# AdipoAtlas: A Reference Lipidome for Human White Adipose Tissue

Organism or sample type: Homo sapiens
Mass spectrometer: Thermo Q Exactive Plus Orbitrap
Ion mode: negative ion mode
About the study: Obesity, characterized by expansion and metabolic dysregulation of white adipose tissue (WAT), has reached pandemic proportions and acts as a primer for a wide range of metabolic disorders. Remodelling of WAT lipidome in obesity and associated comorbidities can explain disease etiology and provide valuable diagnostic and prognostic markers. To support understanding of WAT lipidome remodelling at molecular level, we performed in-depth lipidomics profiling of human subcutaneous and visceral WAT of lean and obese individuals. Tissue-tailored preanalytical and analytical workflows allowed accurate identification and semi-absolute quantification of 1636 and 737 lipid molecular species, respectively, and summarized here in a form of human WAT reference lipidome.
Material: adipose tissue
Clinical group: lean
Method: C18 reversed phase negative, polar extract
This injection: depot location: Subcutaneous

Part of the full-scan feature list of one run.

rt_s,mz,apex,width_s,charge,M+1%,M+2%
31,153.997,5.8e4,3,-,-,-
31,466.794,5.8e4,2,-,-,-
31,157.931,5.7e4,3,-,-,-
31,122.025,4.7e4,11,-,-,-
31,103.920,8.9e5,4,-,-,-
31,552.723,8.4e5,2,1,44,-
31,453.786,8.2e5,4,1,5,-
31,145.931,7.3e5,3,1,9,-
31,424.783,7.3e5,2,-,-,-
31,163.941,7.2e5,4,-,-,-
31,143.939,6.9e5,3,-,-,-
31,180.973,6.6e5,3,-,-,-
31,187.929,6.4e5,3,-,-,-
31,481.792,6.0e5,3,-,-,-
31,352.853,5.4e5,4,-,-,-
31,406.793,4.5e5,2,-,-,-
31,498.784,4.4e5,3,-,-,-
31,239.903,4.0e5,5,-,-,-
31,434.757,4.0e5,2,-,-,-
31,100.904,3.9e5,4,-,-,-
31,298.835,3.4e5,7,-,-,-
31,333.859,3.3e5,2,-,-,-
31,672.654,3.0e5,2,-,-,-
31,260.863,3.0e5,2,-,-,-
31,324.834,2.5e5,5,-,-,-
31,436.754,2.3e5,2,-,-,-
31,179.936,2.3e5,5,-,-,-
31,218.868,2.3e5,2,-,-,-
31,599.716,2.3e5,3,-,-,-
31,142.896,2.2e5,4,-,-,-
31,226.054,2.2e5,12,-,-,-
31,161.926,2.1e5,3,-,-,-
31,395.780,2.0e5,3,-,-,-
31,208.934,2.0e5,3,-,-,-
31,123.009,1.9e5,13,-,-,-
31,558.714,1.9e5,3,-,-,-
31,236.926,1.8e5,4,-,-,-
31,306.859,1.7e5,3,-,-,-
31,407.791,1.7e5,2,-,-,-
31,333.866,1.6e5,3,-,-,-
31,278.853,1.6e5,3,-,-,-
31,325.833,1.6e5,7,-,-,-
31,586.708,1.6e5,3,-,-,-
31,205.988,1.5e5,5,-,-,-
31,658.638,1.5e5,2,-,-,-
31,444.786,1.4e5,3,-,-,-
31,344.852,1.4e5,2,-,-,-
31,285.908,1.4e5,4,-,-,-
31,208.931,1.4e5,4,-,-,-
31,247.983,1.3e5,5,-,-,-
31,670.659,1.3e5,2,-,-,-
31,252.829,1.3e5,5,-,-,-
31,422.788,1.2e5,3,-,-,-
31,413.791,1.2e5,4,-,-,-
31,660.709,1.2e5,5,-,-,-
31,105.936,1.1e5,3,-,-,-
31,279.861,1.1e5,2,-,-,-
31,438.835,1.0e5,2,-,-,-
31,360.756,1.0e5,2,-,-,-
31,804.569,1.0e5,3,-,-,-
31,544.690,1.0e5,3,-,-,-
31,674.654,1.0e5,2,-,-,-
31,291.872,1.0e5,3,-,-,-
31,451.791,9.6e4,5,-,-,-
31,101.925,8.8e4,2,-,-,-
31,704.645,8.7e4,2,-,-,-
31,612.746,8.5e4,6,-,-,-
31,441.786,8.5e4,5,-,-,-
31,629.635,8.3e4,3,-,-,-
31,496.788,7.9e4,4,-,-,-
31,350.858,7.7e4,3,-,-,-
31,162.983,7.7e4,7,-,-,-
31,217.860,7.1e4,4,-,-,-
31,551.726,6.9e4,3,-,-,-
31,597.721,6.5e4,3,-,-,-
31,279.848,6.4e4,3,-,-,-
31,626.648,6.2e4,3,-,-,-
31,817.576,6.2e4,3,-,-,-
31,316.858,6.2e4,3,-,-,-
31,205.923,6.1e4,3,-,-,-
31,111.009,5.8e4,9,-,-,-
31,311.852,5.8e4,8,-,-,-
31,198.023,5.7e4,6,-,-,-
31,278.873,5.6e4,2,-,-,-
31,479.711,5.6e4,3,-,-,-
31,346.850,5.4e4,3,-,-,-
31,465.786,5.3e4,3,-,-,-
31,124.955,5.0e4,3,-,-,-
31,210.876,4.9e4,3,-,-,-
31,176.962,4.6e4,4,-,-,-
31,163.004,4.5e4,9,-,-,-
31,601.717,4.5e4,4,-,-,-
31,438.752,4.4e4,2,-,-,-
32,134.988,2.2e5,17,-,-,-
32,622.706,2.1e5,5,1,20,50
32,252.916,1.2e5,6,-,-,-
32,221.983,1.2e5,5,-,-,-
32,300.832,1.0e5,7,-,-,-
32,152.978,1.0e5,21,-,-,-
32,209.935,8.5e4,4,-,-,-
32,768.636,8.3e4,4,-,-,-
32,442.794,7.2e4,2,-,-,-
32,257.914,7.1e4,6,-,-,-
32,770.637,6.8e4,3,-,-,-
32,511.792,6.7e4,4,-,-,-
32,112.004,6.4e4,12,-,-,-
32,684.676,5.7e4,3,-,-,-
32,541.711,5.7e4,5,-,-,-
32,611.716,5.3e4,3,-,-,-
32,150.002,4.8e4,4,-,-,-
32,179.981,2.1e5,18,-,-,-
32,538.746,9.8e4,6,-,-,-
32,224.921,7.8e4,6,-,-,-
32,620.711,7.7e4,4,1,53,-
32,164.842,6.8e4,4,-,-,-
32,226.901,4.6e4,8,-,-,-
32,457.782,4.4e4,4,-,-,-
32,178.974,4.4e4,8,-,-,-
33,134.866,8.0e5,20,-,-,-
33,476.776,3.7e5,7,-,-,-
33,667.704,6.1e4,6,-,-,-
33,135.902,1.1e5,9,-,-,-
33,176.962,6.0e4,4,-,-,-
34,225.897,1.1e6,21,-,-,-
34,466.816,2.8e5,8,1,9,12
34,304.909,1.7e5,19,-,-,-
34,198.803,1.7e5,5,-,-,-
34,221.025,8.7e4,18,-,-,-
34,474.780,8.3e4,7,-,-,-
34,124.004,7.6e4,16,-,-,-
34,475.779,5.7e4,5,-,-,-
34,450.838,4.6e4,7,-,-,-
34,690.694,4.5e4,5,-,-,-
34,443.757,4.2e4,6,-,-,-
34,184.007,1.1e6,15,1,7,6
34,228.070,5.3e5,27,-,-,-
34,197.902,4.3e5,20,-,-,-
34,227.894,3.5e5,20,-,-,-
34,150.983,3.1e5,22,-,-,-
34,297.827,2.7e5,10,-,-,-
34,375.843,2.2e5,13,1,36,12
34,404.846,2.0e5,10,-,-,-
34,172.007,1.8e5,19,-,-,-
34,199.899,1.7e5,18,-,-,-
34,492.771,9.2e4,7,-,-,-
34,101.024,8.7e4,17,-,-,-
34,478.776,8.4e4,6,-,-,-
34,125.899,8.3e4,21,-,-,-
34,109.029,7.3e4,28,-,-,-
34,224.039,6.6e4,15,-,-,-
34,241.946,6.2e4,20,-,-,-
34,524.775,4.8e4,15,-,-,-
34,477.778,4.6e4,6,-,-,-
34,544.763,4.5e4,5,-,-,-
34,318.891,4.2e4,18,-,-,-
34,456.788,4.0e4,11,-,-,-
35,123.902,2.5e5,22,-,-,-
35,521.773,2.3e5,7,1,14,20
35,618.764,1.3e5,7,-,-,-
35,180.982,1.0e5,19,-,-,-
35,589.761,8.0e4,9,-,-,-
35,437.814,7.9e4,10,-,-,-
35,223.902,7.7e4,19,-,-,-
35,466.747,5.2e4,8,-,-,-
35,519.778,4.8e4,8,1,41,-
35,534.804,1.9e5,11,1,14,18
35,420.841,8.3e4,13,-,-,-
35,233.927,6.7e4,13,-,-,-
35,153.912,5.7e4,21,-,-,-
35,606.734,5.2e4,6,-,-,-
35,620.764,4.0e4,8,-,-,-
36,472.833,3.3e5,14,1,10,-
36,239.949,1.8e5,20,-,-,-
36,443.831,1.5e5,16,-,-,-
36,318.798,1.1e5,11,-,-,-
36,278.902,6.7e4,22,-,-,-
36,406.846,4.8e4,12,-,-,-
36,316.801,1.5e5,10,-,-,-
37,320.886,5.5e5,20,-,-,-
37,234.761,5.1e5,20,-,-,-
37,505.801,7.1e4,13,-,-,-
37,602.792,6.6e4,15,-,-,-
37,229.073,6.3e4,19,-,-,-
37,470.838,6.0e4,12,1,45,-
37,230.766,5.8e5,20,-,-,-
37,462.805,6.6e4,17,-,-,-
37,294.880,4.2e4,17,-,-,-
38,232.764,8.4e5,19,-,-,-
38,275.906,4.3e4,19,-,-,-
39,258.916,3.4e5,20,-,-,-
39,365.883,4.3e4,18,-,-,-
40,388.874,1.9e5,18,-,-,-
40,187.861,7.9e4,19,-,-,-
40,112.999,6.5e4,25,-,-,-
40,511.818,4.4e4,16,-,-,-
40,310.858,9.2e4,18,-,-,-
40,540.821,8.9e4,17,-,-,-
40,346.890,4.7e4,18,-,-,-
41,291.884,5.4e4,18,-,-,-
41,332.660,7.1e4,18,-,-,-
